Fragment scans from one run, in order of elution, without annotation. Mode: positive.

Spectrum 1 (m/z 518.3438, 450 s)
89.061 2
99.117 3
133.084 4
141.162 2
156.097 1
164.090 2
166.110 2
168.108 2
177.109 4
186.076 2
186.119 2
211.100 2
221.142 3
243.154 2
267.228 2
269.288 2
289.239 1
297.219 2
300.207 2
334.194 2
344.254 2
395.210 2
406.247 2
410.808 2
411.336 2
459.366 1
486.343 2
507.359 1
507.801 2
514.958 1
515.251 2
515.311 2
515.875 3
516.323 2
516.362 4
518.342 100

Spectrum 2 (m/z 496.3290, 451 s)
89.057 9
100.122 5
102.066 5
111.120 4
113.133 4
146.092 5
173.085 5
177.114 4
199.126 7
207.104 3
210.116 4
223.090 4
237.113 3
248.990 3
276.157 4
413.331 3
429.795 4
451.352 3
457.295 3
463.256 3
476.941 3
481.247 3
493.313 4
493.820 3
496.332 100

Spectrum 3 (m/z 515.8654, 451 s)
99.046 44
119.063 70
133.087 100
144.077 58
151.065 56
155.098 42
177.110 56
188.104 80
232.128 32
239.150 58
242.958 38
252.129 38
263.048 36
319.220 44
334.127 34
340.729 48
358.337 34
362.259 42
388.284 48
429.990 34
451.317 48
457.358 36
458.313 46
475.984 46
484.271 32
487.311 46
490.350 46
498.818 34
503.657 44
507.879 44
514.091 42

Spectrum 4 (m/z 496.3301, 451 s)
83.086 2
86.099 1
87.041 2
89.059 4
102.065 2
104.042 2
107.084 3
111.073 2
133.085 4
155.099 3
167.192 2
177.112 2
210.124 1
221.138 2
241.115 1
254.153 2
289.735 2
309.105 2
312.239 1
312.965 1
322.240 2
323.143 1
340.177 2
359.065 2
373.119 1
373.219 2
453.165 2
470.275 2
485.324 1
493.319 2
493.460 1
494.337 1
496.331 100

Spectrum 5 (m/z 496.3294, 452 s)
89.058 2
113.060 1
133.084 6
137.056 1
166.091 4
177.111 2
178.119 1
188.099 2
194.093 1
210.112 4
232.129 2
243.128 3
254.153 2
265.172 2
298.176 2
300.216 1
314.964 2
322.248 1
341.775 2
368.970 1
373.216 4
373.716 2
384.708 1
409.009 1
437.326 2
443.350 1
452.984 1
464.830 2
482.278 1
482.317 1
485.351 2
485.848 3
493.229 1
493.332 1
494.344 3
496.329 100

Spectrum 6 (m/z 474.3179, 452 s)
80.948 3
121.103 2
124.078 3
133.085 3
155.104 5
164.921 3
177.114 6
177.166 4
210.982 2
221.149 7
225.139 4
245.024 4
284.101 3
315.171 4
351.197 4
402.239 2
413.336 5
419.225 2
429.319 2
440.417 3
458.343 3
460.220 6
463.345 7
471.330 6
474.318 100

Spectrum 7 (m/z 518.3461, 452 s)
89.058 7
102.065 4
108.084 4
109.100 3
123.069 3
133.082 5
147.114 2
155.099 4
166.091 5
210.123 3
233.111 3
243.154 4
299.059 3
331.006 4
389.285 3
395.236 8
421.242 3
473.168 3
475.275 2
478.331 2
507.854 2
515.869 4
516.376 6
518.343 100

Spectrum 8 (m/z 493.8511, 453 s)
87.042 50
89.059 100
95.085 38
114.137 77
164.104 69
175.093 35
177.110 48
187.887 46
198.996 46
199.125 44
207.220 42
228.967 50
232.120 58
234.969 35
235.121 35
243.158 73
251.079 33
302.225 40
322.239 50
327.223 42
357.295 54
374.221 58
377.261 35
378.221 38
405.954 46
463.339 62
467.837 60
470.931 37
477.330 33
481.289 33
493.846 44

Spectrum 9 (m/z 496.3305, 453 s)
80.054 2
89.063 3
99.114 1
102.066 2
123.081 2
124.081 3
133.088 5
153.129 2
165.125 2
166.093 3
177.113 5
183.087 3
193.128 2
226.264 1
266.046 2
309.118 2
313.283 2
319.036 2
378.991 3
397.085 2
406.141 2
440.310 2
453.302 2
463.237 1
480.313 2
485.837 3
494.346 3
496.331 100

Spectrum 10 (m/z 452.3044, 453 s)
85.099 7
89.059 7
113.134 6
133.085 11
170.196 7
187.133 7
191.172 9
203.188 7
221.136 7
224.910 6
351.257 10
396.364 12
427.368 6
438.313 6
438.346 8
449.774 11
450.022 6
452.311 100

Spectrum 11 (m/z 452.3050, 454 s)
96.091 5
125.081 4
133.088 8
147.117 5
177.110 12
181.041 4
188.104 7
198.056 6
198.923 7
215.138 4
221.138 10
260.091 5
268.163 7
283.173 5
297.256 5
325.015 7
382.148 4
382.991 8
387.898 6
388.150 4
435.329 9
436.354 4
444.656 4
450.326 10
452.305 100

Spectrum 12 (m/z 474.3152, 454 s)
89.061 4
90.062 3
133.087 12
146.093 3
163.144 3
188.100 3
192.959 3
243.168 2
247.916 2
260.102 4
268.004 3
300.235 3
302.250 3
327.170 3
376.325 3
397.332 3
413.330 3
427.338 2
430.250 3
436.166 3
437.354 3
439.360 3
457.372 3
458.364 2
460.357 4
471.349 8
472.348 3
474.318 100

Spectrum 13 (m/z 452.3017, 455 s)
89.061 6
117.062 3
119.087 6
123.102 5
124.080 7
144.073 5
145.020 3
177.112 8
179.113 7
188.095 5
208.059 5
221.133 8
223.153 7
321.966 4
329.194 4
384.261 3
395.297 5
449.302 4
449.398 3
452.304 100

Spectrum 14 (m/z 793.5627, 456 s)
101.100 2
132.985 1
134.086 1
163.145 1
184.071 1
203.096 1
242.986 1
322.071 1
326.322 1
335.015 1
401.338 1
407.999 1
461.206 1
465.239 1
496.337 1
505.344 1
548.365 1
604.537 2
619.285 1
639.191 1
676.492 1
677.459 1
722.128 1
748.017 1
777.001 2
789.526 1
789.623 3
790.559 1
790.606 1
791.528 1
791.625 1
793.565 100

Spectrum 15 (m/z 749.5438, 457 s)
80.949 2
135.117 2
165.050 2
183.132 3
214.122 2
259.172 2
280.919 2
309.192 2
311.194 2
411.139 2
465.078 2
465.235 2
505.226 2
551.326 1
551.391 2
561.419 2
591.269 2
597.049 2
649.391 2
663.423 2
664.046 1
687.202 2
687.476 2
692.988 1
697.688 2
722.997 2
746.537 3
747.441 2
749.539 100

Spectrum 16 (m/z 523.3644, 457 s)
103.075 6
108.080 8
209.084 6
277.124 5
277.952 6
281.134 5
283.155 4
339.293 7
431.279 5
465.315 5
467.175 4
481.330 4
520.335 8
521.345 8
523.362 100

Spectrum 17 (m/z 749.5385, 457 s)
117.093 1
162.092 1
175.139 1
188.102 1
198.189 1
232.078 1
265.191 1
321.162 1
411.366 1
418.876 1
429.097 1
437.267 1
444.361 1
454.954 1
465.815 1
497.360 1
498.315 1
521.305 1
534.874 1
564.420 1
567.303 1
605.166 1
664.008 1
665.048 1
670.462 1
678.351 1
684.998 1
688.471 1
710.419 2
717.210 1
739.487 1
745.481 1
747.484 1
747.577 1
747.926 1
749.542 100

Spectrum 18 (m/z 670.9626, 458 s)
87.043 6
115.075 6
133.085 7
157.121 5
164.076 7
168.125 6
175.134 9
189.170 7
204.152 8
233.178 8
234.169 8
245.942 7
249.160 7
267.212 7
273.070 8
291.211 7
293.137 7
345.160 8
367.273 8
387.229 6
443.344 6
455.371 6
458.764 10
464.491 6
481.328 5
484.354 5
563.380 8
590.434 8
645.888 7
668.454 15
670.958 100

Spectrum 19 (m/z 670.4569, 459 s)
87.043 3
99.079 4
117.091 12
175.140 8
225.142 3
243.178 4
244.166 4
255.188 3
291.143 3
346.849 3
365.307 3
426.316 3
430.234 4
435.003 3
486.354 3
539.404 3
667.297 3
668.653 3
668.925 4
670.456 100

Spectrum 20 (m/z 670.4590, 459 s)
103.077 5
117.094 4
138.110 5
189.045 3
195.040 4
198.992 3
204.153 4
218.039 4
225.011 4
251.009 4
267.162 4
290.972 4
302.706 4
304.951 4
305.138 3
311.283 5
339.235 3
385.047 3
455.039 3
485.381 3
486.959 4
488.258 4
496.957 3
506.412 4
570.040 6
586.977 4
603.015 5
617.477 8
627.889 5
635.302 3
647.249 3
654.868 3
667.442 8
667.987 8
668.473 3
670.453 100

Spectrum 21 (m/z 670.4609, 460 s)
184.077 4
184.104 5
194.999 2
215.145 4
267.150 4
268.183 3
269.138 4
272.079 4
371.241 4
380.107 4
416.253 4
424.347 3
485.358 3
486.960 3
491.305 2
564.338 3
599.454 3
623.436 4
650.479 2
667.064 3
667.445 3
668.445 4
668.517 4
670.459 100

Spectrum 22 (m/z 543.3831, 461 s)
128.960 4
133.088 5
169.041 5
198.984 6
203.018 5
218.039 7
236.911 4
335.241 4
346.758 4
380.296 3
423.034 4
469.362 3
483.341 4
485.376 7
496.428 4
502.805 4
509.434 4
525.373 4
543.387 100

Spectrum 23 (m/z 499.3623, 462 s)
80.945 6
127.110 8
153.097 6
158.980 6
285.043 5
379.069 5
439.049 7
440.953 7
441.361 9
445.369 6
477.005 5
479.114 6
488.823 5
497.364 15
499.363 100

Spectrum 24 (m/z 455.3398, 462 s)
128.950 7
163.007 8
165.127 9
187.144 7
191.180 6
196.070 13
214.980 7
221.138 9
289.163 6
295.874 7
338.288 13
410.355 8
439.353 6
455.339 100

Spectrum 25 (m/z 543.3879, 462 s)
103.039 3
104.086 7
145.103 4
175.132 5
228.192 4
275.274 3
385.255 6
412.312 4
457.300 4
485.331 5
485.382 12
488.406 4
495.984 4
499.357 3
539.239 5
540.300 4
543.388 100

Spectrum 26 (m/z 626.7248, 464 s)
82.946 5
228.939 4
241.951 4
245.935 8
250.912 4
263.907 5
285.951 4
286.964 6
287.953 7
288.939 5
290.930 7
309.918 4
312.932 5
331.951 8
333.201 6
337.770 4
368.836 5
393.970 5
402.320 6
403.227 5
455.306 5
456.009 4
456.988 10
477.980 7
478.987 6
481.253 4
541.019 6
542.016 8
546.175 5
616.834 5
619.397 6
622.027 9
623.028 100
624.033 56
625.036 8
626.726 54

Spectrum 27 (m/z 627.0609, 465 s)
111.117 9
120.981 6
177.124 8
185.114 12
185.948 9
189.014 6
195.048 11
210.118 8
227.128 8
228.991 6
248.939 15
265.139 9
270.909 6
279.844 16
280.986 7
287.921 9
287.947 7
349.980 6
356.788 10
358.268 7
412.979 10
421.368 7
457.988 7
469.329 10
477.282 9
479.989 9
525.284 7
535.312 11
539.424 8
569.329 9
604.824 7
623.029 26
623.943 12
624.032 100
625.068 9
627.063 52

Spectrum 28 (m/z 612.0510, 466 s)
80.945 10
89.059 8
123.082 9
166.121 8
175.110 8
188.107 23
193.118 11
213.788 9
221.135 10
257.244 8
261.169 6
271.179 7
277.174 7
292.740 7
320.688 8
328.195 9
336.270 6
371.223 9
410.251 11
475.323 7
552.462 10
568.945 11
573.337 11
583.502 16
593.363 7
595.471 8
605.396 8
610.064 10
610.160 6
610.377 7
612.051 100

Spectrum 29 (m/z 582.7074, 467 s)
89.057 9
107.071 12
117.089 9
138.905 10
157.050 9
159.113 8
166.092 9
177.114 8
179.095 8
188.106 9
219.128 9
236.127 12
258.816 14
271.023 9
287.141 11
293.138 9
319.880 14
331.183 8
338.732 11
353.210 7
398.989 7
435.211 7
447.276 8
521.428 8
528.024 8
560.028 8
562.010 8
565.430 7
569.324 8
575.142 11
580.354 8
582.700 100

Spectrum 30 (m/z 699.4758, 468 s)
99.081 3
115.083 4
117.091 4
156.107 3
160.913 3
167.038 3
175.130 9
227.129 4
231.156 3
233.174 3
248.155 5
262.195 5
271.113 3
291.226 3
331.000 3
343.227 3
353.238 3
362.925 4
400.793 4
425.043 3
447.305 3
451.326 3
465.336 3
465.858 3
512.280 3
526.308 3
564.807 3
603.404 3
612.041 5
634.933 4
664.423 3
665.892 3
674.944 3
695.001 3
697.508 3
699.476 100

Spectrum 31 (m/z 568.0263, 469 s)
83.083 4
89.055 7
99.121 6
117.091 5
127.154 5
144.079 6
148.111 6
166.088 5
177.162 6
188.110 5
191.061 5
204.041 5
212.110 5
212.138 7
258.146 8
283.180 5
289.098 7
309.170 7
313.194 7
371.233 4
375.199 4
460.321 5
484.338 4
499.338 5
529.406 5
552.568 5
553.358 6
566.372 4
568.028 100

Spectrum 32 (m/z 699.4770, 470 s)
87.042 4
99.082 5
117.076 5
137.012 4
151.010 6
156.100 4
159.118 5
159.136 4
162.118 5
173.117 4
175.133 4
181.125 5
204.154 10
215.147 4
233.176 16
243.126 4
292.216 4
296.994 4
331.211 5
378.057 6
399.228 4
429.267 4
496.244 4
497.389 4
545.350 5
583.038 5
584.844 4
620.966 4
666.335 4
689.499 4
692.618 5
692.707 4
696.466 5
696.601 7
697.494 4
699.474 100

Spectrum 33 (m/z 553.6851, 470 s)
124.086 5
133.084 10
144.077 13
155.026 8
155.145 10
162.921 9
166.095 7
175.095 6
177.110 5
195.131 5
258.806 6
301.133 5
309.955 7
320.682 7
359.277 6
367.204 5
412.137 5
422.230 5
461.930 10
465.308 5
499.806 5
517.359 6
533.809 6
546.031 6
550.668 5
551.283 5
551.710 6
552.032 12
553.685 100

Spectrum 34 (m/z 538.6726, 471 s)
89.059 5
103.043 6
120.989 6
143.001 7
144.075 7
148.912 5
158.107 5
179.115 5
195.100 5
208.149 8
211.142 4
225.052 5
242.842 6
254.151 7
267.158 7
326.810 6
365.202 7
366.100 6
401.185 6
422.998 7
456.756 5
469.141 5
489.346 5
497.378 8
523.072 13
527.400 4
536.342 5
538.673 100

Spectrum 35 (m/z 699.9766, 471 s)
117.092 11
137.106 4
175.144 4
177.161 3
185.975 3
186.123 10
204.156 4
210.130 3
213.120 4
215.134 5
233.228 4
234.176 4
249.099 6
249.180 4
280.264 4
291.234 4
313.204 4
336.018 4
339.252 4
405.168 3
430.290 3
459.330 3
597.040 5
605.546 3
621.415 5
632.225 3
641.431 3
669.721 3
676.011 5
679.631 6
680.472 3
688.990 4
696.581 4
697.000 4
698.471 4
699.976 100

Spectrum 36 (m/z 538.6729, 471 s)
80.947 4
83.085 4
89.056 5
90.060 4
99.117 4
102.064 8
134.098 3
159.972 4
173.102 3
177.117 7
191.130 5
195.806 4
199.120 4
207.029 4
207.112 4
211.109 6
237.147 6
244.169 4
276.152 4
279.818 4
334.833 3
459.328 5
483.356 5
500.855 4
529.289 3
530.843 6
531.687 4
532.033 4
535.333 4
536.658 3
536.678 4
537.009 6
538.681 100

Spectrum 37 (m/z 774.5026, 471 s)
89.060 3
115.075 3
133.082 4
141.160 3
176.140 4
177.116 9
199.123 4
223.151 3
254.818 3
256.826 3
265.146 3
266.110 4
292.202 3
331.744 4
332.999 4
335.204 3
343.113 3
352.292 3
353.302 3
421.238 3
455.346 4
505.295 3
606.875 4
626.393 4
648.401 3
648.898 5
659.384 3
712.516 4
741.499 4
747.141 5
771.459 4
771.504 4
772.024 15
772.175 3
772.526 34
774.503 100

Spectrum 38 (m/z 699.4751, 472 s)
137.107 11
150.136 4
215.167 4
221.134 5
229.086 5
255.197 8
277.091 5
321.160 5
321.325 4
331.222 7
360.757 4
363.166 4
367.804 4
397.024 4
425.337 4
429.302 6
444.364 4
452.263 4
455.252 4
460.282 5
503.309 4
505.331 4
554.352 5
563.292 4
587.139 5
642.855 5
647.494 4
652.387 5
677.435 5
692.183 5
696.403 6
696.995 5
697.464 4
697.507 5
697.926 7
699.479 100

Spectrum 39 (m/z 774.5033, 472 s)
89.059 8
101.090 2
107.068 3
131.072 2
144.079 3
175.139 4
183.209 2
219.154 2
221.149 3
243.147 3
287.186 5
327.152 3
334.198 3
381.279 3
447.325 2
469.753 2
515.247 2
525.368 3
527.067 3
542.271 3
548.307 3
617.420 4
637.887 2
665.441 2
714.827 2
722.399 2
730.488 3
760.973 2
763.519 3
766.222 2
771.048 2
771.385 2
772.016 7
772.453 3
772.522 50
774.500 100

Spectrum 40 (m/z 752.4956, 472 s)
80.056 4
89.058 7
131.075 3
135.118 3
146.094 4
155.175 3
161.112 3
166.096 4
166.125 3
199.127 3
229.080 3
233.189 6
243.144 4
251.158 5
271.037 3
277.204 3
282.803 3
300.727 3
325.264 3
325.767 3
342.345 4
381.287 3
390.281 3
451.319 3
464.262 3
484.799 3
640.493 3
661.383 4
695.565 3
748.973 3
749.521 5
749.811 3
750.001 6
750.511 15
750.924 6
752.489 100
